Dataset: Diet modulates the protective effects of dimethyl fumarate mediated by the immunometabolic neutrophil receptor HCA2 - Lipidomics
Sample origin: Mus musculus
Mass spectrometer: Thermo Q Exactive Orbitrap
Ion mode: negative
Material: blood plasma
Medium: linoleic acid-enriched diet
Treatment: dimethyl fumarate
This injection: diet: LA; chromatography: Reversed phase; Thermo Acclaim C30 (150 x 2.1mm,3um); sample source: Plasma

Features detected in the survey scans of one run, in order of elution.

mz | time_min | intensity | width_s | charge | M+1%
1739.024 | 7.87 | 1.0e6 | 10 | 1 | 60
703.540 | 7.87 | 8.3e5 | 14 | 1 | 52
1061.481 | 7.87 | 7.9e5 | 10 | - | -
1663.080 | 7.87 | 7.0e5 | 13 | 1 | 104
1637.063 | 7.87 | 6.7e5 | 20 | 1 | 110
1681.049 | 7.87 | 5.3e5 | 14 | 1 | 97
893.535 | 7.87 | 5.1e5 | 20 | - | -
1129.469 | 7.87 | 3.9e5 | 10 | - | -
1731.067 | 7.87 | 3.8e5 | 20 | - | -
583.494 | 7.87 | 3.1e5 | 14 | 1 | 48
1705.049 | 7.87 | 2.7e5 | 10 | 1 | 150
1808.015 | 7.87 | 2.6e5 | 17 | - | -
1749.034 | 7.87 | 2.5e5 | 10 | - | -
939.522 | 7.87 | 2.2e5 | 14 | - | -
1592.090 | 7.87 | 2.2e5 | 17 | - | -
942.498 | 7.87 | 1.9e5 | 13 | - | -
858.589 | 7.87 | 1.8e5 | 20 | - | -
1589.062 | 7.87 | 1.3e5 | 27 | - | -
2472.600 | 7.87 | 1.3e5 | 20 | 1 | 158
1818.032 | 7.87 | 1.2e5 | 20 | 1 | 111
1707.064 | 7.93 | 1.1e6 | 13 | 1 | 89
762.532 | 7.93 | 9.2e5 | 13 | - | -
1742.063 | 7.93 | 6.2e5 | 17 | 1 | 111
1775.051 | 7.93 | 6.1e5 | 17 | 1 | 85
771.518 | 7.93 | 3.4e5 | 20 | 1 | 63
1764.040 | 7.93 | 3.3e5 | 10 | 1 | 100
2521.586 | 7.93 | 3.3e5 | 20 | 1 | 65
2488.605 | 7.93 | 2.9e5 | 13 | - | -
2497.593 | 7.93 | 2.8e5 | 24 | 1 | 90
1843.034 | 7.93 | 2.7e5 | 17 | 1 | 82
718.483 | 7.93 | 2.2e5 | 13 | - | -
2556.589 | 7.93 | 2.0e5 | 13 | 1 | 77
1833.024 | 7.93 | 2.0e5 | 14 | - | -
759.567 | 7.93 | 1.8e5 | 21 | - | -
2684.574 | 7.93 | 1.6e5 | 20 | - | -
2500.614 | 7.93 | 1.6e5 | 37 | - | -
2543.583 | 7.93 | 1.4e5 | 24 | 1 | 127
2659.583 | 7.93 | 1.2e5 | 31 | - | -
2564.582 | 7.93 | 1.1e5 | 27 | - | -
2394.608 | 7.93 | 1.1e5 | 13 | - | -
